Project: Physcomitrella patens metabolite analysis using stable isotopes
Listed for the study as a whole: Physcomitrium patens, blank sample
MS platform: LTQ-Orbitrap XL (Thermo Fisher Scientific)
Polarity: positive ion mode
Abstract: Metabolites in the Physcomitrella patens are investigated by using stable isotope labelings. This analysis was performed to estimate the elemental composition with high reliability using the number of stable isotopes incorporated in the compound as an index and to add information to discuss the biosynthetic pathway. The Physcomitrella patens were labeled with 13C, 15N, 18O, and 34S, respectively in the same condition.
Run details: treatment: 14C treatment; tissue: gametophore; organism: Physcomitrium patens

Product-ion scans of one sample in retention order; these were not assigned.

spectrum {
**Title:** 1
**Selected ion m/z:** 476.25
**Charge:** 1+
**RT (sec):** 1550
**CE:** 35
mz	Rel. Int.
175.14	20.9
176.19	24.5
177.18	16.9
192.37	4.4
193.12	17.0
194.07	23.3
195.02	10.9
211.02	15.3
212.10	16.3
213.11	12.5
250.04	3.5
251.09	2.2
308.55	1.4
406.78	2.2
407.44	2.0
414.14	2.6
415.21	2.0
425.06	10.5
432.27	2.3
433.00	2.1
434.13	1.8
442.26	16.0
443.07	61.3
448.55	1.7
451.40	1.7
460.05	16.8
460.95	100.0
469.10	4.1
}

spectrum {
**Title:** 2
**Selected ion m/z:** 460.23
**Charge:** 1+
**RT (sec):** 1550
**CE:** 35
mz	Rel. Int.
133.19	5.8
134.14	5.9
164.35	2.9
175.18	36.7
176.26	18.6
193.05	19.0
194.14	15.4
195.16	3.8
211.02	17.8
212.08	8.7
232.90	2.4
284.29	2.4
364.52	2.4
378.99	3.7
381.78	2.6
388.06	2.9
397.12	4.8
413.29	5.1
414.12	4.4
415.17	5.9
416.15	2.9
424.06	22.6
428.93	18.3
431.58	3.2
441.97	100.0
443.16	3.8
444.06	10.6
451.06	5.2
}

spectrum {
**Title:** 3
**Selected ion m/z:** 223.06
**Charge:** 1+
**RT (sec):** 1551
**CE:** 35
mz	Rel. Int.
183.06	3.2
207.08	100.0
208.15	19.3
209.07	9.3
210.08	2.0
}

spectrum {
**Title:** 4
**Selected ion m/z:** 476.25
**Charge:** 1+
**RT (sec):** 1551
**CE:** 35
mz	Rel. Int.
175.18	34.7
176.30	19.3
193.03	26.4
194.17	15.4
211.10	29.0
212.18	11.3
231.10	1.0
249.13	2.9
250.11	1.4
341.10	1.2
390.94	1.5
406.18	3.0
414.17	1.0
424.15	14.5
430.97	1.2
440.24	3.2
441.09	11.5
441.95	65.5
447.25	1.1
456.82	4.3
458.25	1.6
459.18	34.8
460.00	100.0
462.15	1.0
}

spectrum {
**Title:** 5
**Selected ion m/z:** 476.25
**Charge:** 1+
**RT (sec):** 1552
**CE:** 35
mz	Rel. Int.
175.26	66.3
179.23	1.3
192.57	5.8
193.19	38.9
211.03	44.9
230.82	1.5
249.00	3.5
307.95	1.3
310.25	1.0
341.12	1.0
377.86	1.2
395.01	1.1
405.19	2.6
422.42	3.5
423.12	6.8
430.77	1.2
431.42	2.0
434.91	2.0
440.13	14.7
440.98	66.7
454.52	1.3
456.18	1.2
457.44	3.1
458.39	42.4
459.13	100.0
461.38	3.3
}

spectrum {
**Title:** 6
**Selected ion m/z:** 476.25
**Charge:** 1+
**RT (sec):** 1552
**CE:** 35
mz	Rel. Int.
175.19	27.6
176.22	26.3
177.29	15.4
192.45	1.5
193.18	18.3
194.17	18.5
195.11	10.8
211.14	21.8
212.18	19.7
213.12	10.9
249.00	2.2
250.02	2.3
250.97	3.4
396.33	1.7
397.38	3.1
407.13	2.5
415.15	1.5
425.02	18.2
431.53	2.3
433.20	2.3
434.10	2.7
436.63	1.4
440.29	4.0
442.21	15.1
443.01	56.5
448.22	2.0
460.15	24.6
460.95	100.0
}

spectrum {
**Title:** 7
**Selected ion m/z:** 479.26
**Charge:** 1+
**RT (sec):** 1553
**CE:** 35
mz	Rel. Int.
175.25	8.4
176.20	18.3
177.25	16.6
178.19	9.7
193.29	3.9
193.99	7.6
195.04	16.3
196.13	4.9
211.08	5.4
212.09	12.9
213.05	12.8
214.12	7.6
249.92	3.0
250.89	1.7
311.00	2.5
343.39	2.5
398.41	2.3
408.27	2.8
426.05	10.8
432.88	4.7
435.32	4.3
441.97	2.0
443.18	11.4
444.02	38.3
447.28	1.8
460.87	6.5
461.84	100.0
470.43	2.5
}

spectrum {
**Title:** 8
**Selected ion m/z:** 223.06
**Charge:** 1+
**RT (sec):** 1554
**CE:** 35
mz	Rel. Int.
183.08	3.1
205.08	1.0
207.09	100.0
208.14	20.3
209.08	9.9
210.09	2.2
}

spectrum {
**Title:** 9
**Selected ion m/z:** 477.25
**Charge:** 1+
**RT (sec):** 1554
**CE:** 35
mz	Rel. Int.
175.04	27.1
176.12	23.0
193.04	16.0
194.11	18.8
211.08	26.9
212.12	15.9
248.92	4.3
250.08	3.3
250.95	2.0
266.41	1.6
297.43	1.7
350.78	2.7
380.11	1.9
391.27	2.3
396.03	1.4
406.07	2.6
422.84	2.0
424.06	20.9
432.21	4.0
433.16	1.4
435.89	1.9
439.91	2.4
441.73	79.7
449.27	1.4
456.93	3.2
459.33	54.8
460.10	100.0
468.15	1.9
}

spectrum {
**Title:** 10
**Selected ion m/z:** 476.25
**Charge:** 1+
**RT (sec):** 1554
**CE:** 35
mz	Rel. Int.
163.92	1.4
175.23	35.7
193.12	35.5
210.64	7.8
211.27	25.3
222.14	1.4
248.98	4.5
325.09	1.7
359.21	2.2
387.99	1.7
395.24	5.1
401.90	1.3
413.20	6.6
417.35	1.4
422.06	3.9
423.08	12.9
426.85	1.4
430.16	4.5
431.04	3.6
432.23	2.7
434.63	4.4
440.21	14.3
441.02	39.7
458.13	12.6
458.87	100.0
461.19	3.5
462.12	1.8
467.40	3.9
}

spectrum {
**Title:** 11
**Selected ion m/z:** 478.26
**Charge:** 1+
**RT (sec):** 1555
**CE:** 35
mz	Rel. Int.
175.06	19.0
176.21	22.2
177.26	13.0
192.94	17.3
194.15	11.1
195.16	14.7
211.19	14.6
212.11	13.6
213.14	12.9
223.07	4.5
251.14	4.6
289.37	3.6
305.39	3.3
325.21	7.0
397.15	4.9
414.53	7.0
424.93	8.3
432.04	6.1
434.17	5.2
437.06	9.3
442.27	27.4
443.01	47.4
458.66	5.3
459.66	9.2
460.39	36.7
461.00	100.0
463.56	6.1
469.52	7.3
}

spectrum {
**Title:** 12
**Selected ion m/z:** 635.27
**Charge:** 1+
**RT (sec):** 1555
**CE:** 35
mz	Rel. Int.
398.20	1.6
454.28	2.3
468.22	5.1
470.20	1.5
472.26	10.6
480.26	4.1
498.30	4.1
589.27	4.6
607.23	13.3
617.19	100.0
}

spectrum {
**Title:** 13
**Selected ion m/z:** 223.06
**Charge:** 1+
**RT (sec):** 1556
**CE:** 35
mz	Rel. Int.
182.96	3.6
207.10	100.0
208.10	17.8
209.06	9.3
210.08	1.9
}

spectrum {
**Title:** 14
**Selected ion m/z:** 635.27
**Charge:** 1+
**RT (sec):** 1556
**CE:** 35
mz	Rel. Int.
398.20	3.2
454.28	2.2
468.28	3.3
472.20	8.6
480.37	2.7
498.25	4.6
589.26	5.6
599.16	1.1
606.69	2.6
607.36	12.5
617.20	100.0
626.12	1.4
}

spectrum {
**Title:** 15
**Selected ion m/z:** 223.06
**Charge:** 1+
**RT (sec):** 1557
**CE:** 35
mz	Rel. Int.
182.97	17.3
200.91	1.6
207.32	10.5
208.11	100.0
210.09	10.5
}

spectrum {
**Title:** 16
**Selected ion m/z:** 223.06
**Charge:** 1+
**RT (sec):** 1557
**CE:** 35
mz	Rel. Int.
183.09	3.4
184.06	5.8
195.11	1.0
207.19	4.6
209.03	100.0
210.48	1.2
211.09	9.6
}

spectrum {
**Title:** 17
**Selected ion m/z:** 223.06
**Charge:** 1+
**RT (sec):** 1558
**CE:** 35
mz	Rel. Int.
183.15	2.8
207.05	100.0
208.11	19.4
209.07	10.2
210.05	2.0
}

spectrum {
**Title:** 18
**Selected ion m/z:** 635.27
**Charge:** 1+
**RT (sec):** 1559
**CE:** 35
mz	Rel. Int.
454.21	1.7
468.06	3.1
472.21	3.2
480.24	2.5
498.26	2.5
549.32	1.1
589.24	6.0
591.21	1.2
606.78	5.1
607.38	12.4
611.99	1.4
617.23	100.0
617.95	1.9
626.16	1.1
}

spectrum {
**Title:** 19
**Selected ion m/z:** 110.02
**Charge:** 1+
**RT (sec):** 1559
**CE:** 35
mz	Rel. Int.
87.62	1.1
89.65	100.0
98.43	22.0
}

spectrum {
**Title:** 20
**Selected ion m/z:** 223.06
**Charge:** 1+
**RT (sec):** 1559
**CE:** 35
mz	Rel. Int.
182.98	17.3
201.10	1.2
207.25	9.7
208.06	100.0
208.94	1.6
210.14	11.3
}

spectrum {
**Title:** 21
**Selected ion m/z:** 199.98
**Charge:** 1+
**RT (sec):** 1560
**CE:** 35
mz	Rel. Int.
74.09	7.2
100.00	2.7
159.00	100.0
176.85	3.2
}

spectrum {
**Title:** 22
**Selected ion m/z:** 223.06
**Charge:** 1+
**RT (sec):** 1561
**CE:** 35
mz	Rel. Int.
183.03	4.1
207.09	100.0
208.07	20.8
209.04	11.5
210.04	2.4
}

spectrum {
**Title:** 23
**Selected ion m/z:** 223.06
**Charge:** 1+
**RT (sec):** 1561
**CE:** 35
mz	Rel. Int.
182.97	15.8
206.15	1.2
207.33	9.8
208.06	100.0
209.20	1.3
210.14	9.1
}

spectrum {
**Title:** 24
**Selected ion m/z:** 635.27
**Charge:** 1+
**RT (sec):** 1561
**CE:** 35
mz	Rel. Int.
398.23	1.7
454.32	2.0
468.20	3.7
472.39	3.2
480.22	1.5
498.12	2.8
589.30	4.8
591.39	1.5
607.22	23.7
617.28	100.0
618.11	1.2
}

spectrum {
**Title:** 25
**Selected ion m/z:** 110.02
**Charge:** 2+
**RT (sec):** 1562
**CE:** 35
mz	Rel. Int.
87.60	1.1
89.59	100.0
98.45	26.2
109.98	1.3
}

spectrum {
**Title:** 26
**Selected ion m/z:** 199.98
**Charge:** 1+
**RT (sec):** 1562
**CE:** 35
mz	Rel. Int.
74.05	6.7
75.12	1.0
100.01	3.0
158.97	100.0
176.87	3.3
}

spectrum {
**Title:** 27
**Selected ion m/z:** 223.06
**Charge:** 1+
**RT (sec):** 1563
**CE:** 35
mz	Rel. Int.
183.07	4.0
207.07	100.0
208.09	21.7
209.04	11.0
210.09	2.0
}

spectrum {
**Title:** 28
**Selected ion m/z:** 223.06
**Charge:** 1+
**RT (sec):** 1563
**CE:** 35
mz	Rel. Int.
182.99	15.9
207.04	8.2
208.09	100.0
209.40	3.1
210.03	9.2
}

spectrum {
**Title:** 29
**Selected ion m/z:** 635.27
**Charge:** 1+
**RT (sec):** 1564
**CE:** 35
mz	Rel. Int.
398.15	1.2
468.17	4.6
472.27	2.8
480.21	3.0
498.29	1.5
589.40	4.2
606.67	2.9
607.28	12.5
617.25	100.0
618.32	2.8
}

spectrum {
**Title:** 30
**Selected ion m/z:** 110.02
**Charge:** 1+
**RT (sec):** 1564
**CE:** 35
mz	Rel. Int.
87.61	1.1
89.57	100.0
98.38	21.0
}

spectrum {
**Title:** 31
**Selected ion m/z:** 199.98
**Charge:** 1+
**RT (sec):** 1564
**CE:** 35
mz	Rel. Int.
74.07	7.4
100.16	2.2
158.95	100.0
176.92	3.1
}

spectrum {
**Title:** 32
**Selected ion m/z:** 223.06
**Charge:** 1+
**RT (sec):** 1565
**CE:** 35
mz	Rel. Int.
183.13	2.7
207.07	100.0
208.13	20.5
209.10	9.8
210.14	1.9
}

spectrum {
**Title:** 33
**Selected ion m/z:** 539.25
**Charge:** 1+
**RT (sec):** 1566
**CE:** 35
mz	Rel. Int.
153.20	1.5
196.98	1.8
215.29	3.2
255.23	2.1
273.22	18.0
291.16	100.0
494.14	1.8
497.43	1.5
502.56	1.3
503.18	4.7
507.75	2.0
520.43	4.9
521.12	9.9
}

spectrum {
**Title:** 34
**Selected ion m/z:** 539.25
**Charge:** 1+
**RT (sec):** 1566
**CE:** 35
mz	Rel. Int.
153.24	2.9
172.15	1.9
173.02	1.6
197.23	4.6
198.18	3.6
199.18	2.3
215.37	5.0
216.27	4.8
237.23	1.6
255.48	3.2
256.29	4.5
273.25	12.0
274.25	17.7
291.11	100.0
292.14	99.8
454.56	1.8
478.01	2.1
481.33	2.4
487.47	1.9
493.48	2.6
494.20	1.8
498.82	4.1
504.27	10.1
513.53	1.7
521.95	47.6
522.66	2.9
523.40	1.7
531.12	12.1
}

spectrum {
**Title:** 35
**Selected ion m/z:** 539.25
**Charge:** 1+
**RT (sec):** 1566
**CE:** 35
mz	Rel. Int.
199.47	3.1
207.31	2.3
214.39	2.0
255.15	2.5
256.25	4.4
273.10	6.7
274.25	21.0
275.31	10.5
291.06	45.3
292.17	100.0
293.30	82.5
335.04	1.8
403.24	2.0
404.32	2.5
435.54	1.9
448.95	2.2
480.11	2.8
487.32	2.1
494.66	2.9
504.80	14.6
505.47	7.4
508.98	2.1
518.69	3.6
522.85	32.3
523.66	7.8
531.56	2.1
532.25	2.2
532.98	3.0
}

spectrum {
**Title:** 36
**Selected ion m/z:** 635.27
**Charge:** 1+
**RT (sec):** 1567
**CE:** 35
mz	Rel. Int.
398.27	1.0
454.28	1.2
468.29	3.8
472.18	1.6
480.25	2.1
498.29	3.6
588.66	1.1
589.32	2.1
606.69	2.4
607.33	6.6
617.22	100.0
618.38	1.3
}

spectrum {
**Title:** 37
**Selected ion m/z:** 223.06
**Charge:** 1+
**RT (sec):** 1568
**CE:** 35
mz	Rel. Int.
183.11	2.9
207.08	100.0
208.06	19.7
209.07	11.5
210.05	2.4
}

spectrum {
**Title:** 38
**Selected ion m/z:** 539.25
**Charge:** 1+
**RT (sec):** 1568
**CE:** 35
mz	Rel. Int.
153.12	1.3
197.13	1.1
199.21	2.4
215.22	2.2
255.28	5.6
273.25	17.5
274.42	1.1
290.59	4.7
291.20	100.0
399.13	1.5
441.28	1.8
451.12	1.2
466.45	1.0
495.37	3.0
503.17	7.4
507.35	1.2
516.19	1.2
516.87	1.2
518.79	1.1
520.93	15.9
521.54	1.7
527.34	1.8
}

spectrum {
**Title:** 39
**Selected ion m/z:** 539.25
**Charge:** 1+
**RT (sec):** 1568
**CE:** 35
mz	Rel. Int.
177.21	2.1
216.38	2.2
256.28	4.5
270.19	2.8
272.69	3.1
273.50	10.8
274.35	13.1
291.09	93.5
292.22	100.0
338.15	2.0
375.97	3.4
411.66	3.2
425.11	2.5
442.02	2.6
460.33	3.1
462.81	2.1
478.15	2.6
494.11	2.7
495.50	2.3
501.96	2.0
504.10	20.1
505.11	2.6
508.51	2.2
513.26	2.3
521.75	30.4
522.40	10.6
523.19	2.7
530.85	4.2
}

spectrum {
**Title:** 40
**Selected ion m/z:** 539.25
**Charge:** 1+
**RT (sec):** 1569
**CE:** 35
mz	Rel. Int.
204.92	5.9
219.27	4.4
237.33	4.3
255.19	4.8
256.18	5.9
273.18	12.6
274.28	13.8
275.14	21.2
291.15	56.4
292.16	100.0
293.28	88.2
314.09	4.6
418.25	4.0
420.42	4.3
434.00	4.4
456.91	4.3
478.22	7.6
487.03	5.5
495.37	6.2
496.08	8.5
497.24	13.0
504.89	14.6
509.01	6.6
522.58	7.1
523.21	62.7
524.25	10.3
532.59	14.1
533.22	5.5
}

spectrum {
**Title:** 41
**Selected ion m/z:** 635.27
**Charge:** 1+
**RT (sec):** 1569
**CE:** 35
mz	Rel. Int.
468.29	5.3
472.27	3.1
480.45	1.8
498.22	3.1
589.28	6.1
607.18	8.3
617.23	100.0
618.28	1.5
}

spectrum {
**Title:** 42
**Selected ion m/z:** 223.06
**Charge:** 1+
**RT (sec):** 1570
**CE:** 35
mz	Rel. Int.
183.04	3.2
207.05	100.0
208.13	20.5
209.08	9.9
209.96	2.0
}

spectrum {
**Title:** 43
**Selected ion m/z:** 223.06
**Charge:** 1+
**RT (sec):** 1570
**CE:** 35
mz	Rel. Int.
182.97	15.0
200.94	1.1
207.34	10.8
208.09	100.0
209.18	1.9
210.08	9.4
}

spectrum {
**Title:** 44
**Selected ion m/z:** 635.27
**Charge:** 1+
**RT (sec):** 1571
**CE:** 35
mz	Rel. Int.
398.17	1.6
468.28	4.5
472.24	1.3
480.37	2.5
498.21	2.7
589.32	3.1
599.21	1.1
607.29	8.1
617.21	100.0
626.16	1.3
}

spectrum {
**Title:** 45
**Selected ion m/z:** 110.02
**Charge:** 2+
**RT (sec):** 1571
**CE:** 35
mz	Rel. Int.
87.58	1.2
89.58	100.0
98.44	21.5
}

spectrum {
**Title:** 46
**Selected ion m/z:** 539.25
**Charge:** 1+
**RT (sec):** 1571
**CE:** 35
mz	Rel. Int.
197.17	4.4
213.32	2.2
215.17	3.3
239.19	2.2
255.07	2.4
260.26	2.0
273.23	27.0
291.17	100.0
313.55	2.2
340.37	2.5
348.07	2.0
364.86	2.0
408.29	2.6
453.28	2.9
470.40	2.3
477.13	3.0
481.67	2.2
495.40	3.3
502.39	2.4
503.23	11.2
504.05	4.3
507.76	4.2
516.83	2.3
520.70	13.7
521.39	16.9
523.24	4.1
530.10	3.3
530.81	5.1
}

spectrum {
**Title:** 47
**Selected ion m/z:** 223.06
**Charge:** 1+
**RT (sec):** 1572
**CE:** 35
mz	Rel. Int.
183.08	3.3
207.10	100.0
208.10	18.4
209.08	10.2
210.04	1.7
}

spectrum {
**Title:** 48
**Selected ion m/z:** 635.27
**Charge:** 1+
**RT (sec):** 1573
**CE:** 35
mz	Rel. Int.
398.24	1.2
468.21	5.7
472.35	2.5
480.28	2.7
498.26	2.3
589.32	5.1
607.38	10.6
617.23	100.0
}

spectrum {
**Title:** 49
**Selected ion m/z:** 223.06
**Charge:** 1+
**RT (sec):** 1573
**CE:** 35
mz	Rel. Int.
182.94	14.5
207.17	7.0
208.12	100.0
209.26	1.8
210.07	8.2
}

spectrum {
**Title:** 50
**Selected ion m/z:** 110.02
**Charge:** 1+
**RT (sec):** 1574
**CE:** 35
mz	Rel. Int.
89.58	100.0
98.42	22.3
}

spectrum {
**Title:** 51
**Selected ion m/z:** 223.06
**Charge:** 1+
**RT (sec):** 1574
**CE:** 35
mz	Rel. Int.
183.14	2.8
183.98	4.5
207.14	4.0
209.08	100.0
211.05	10.6
}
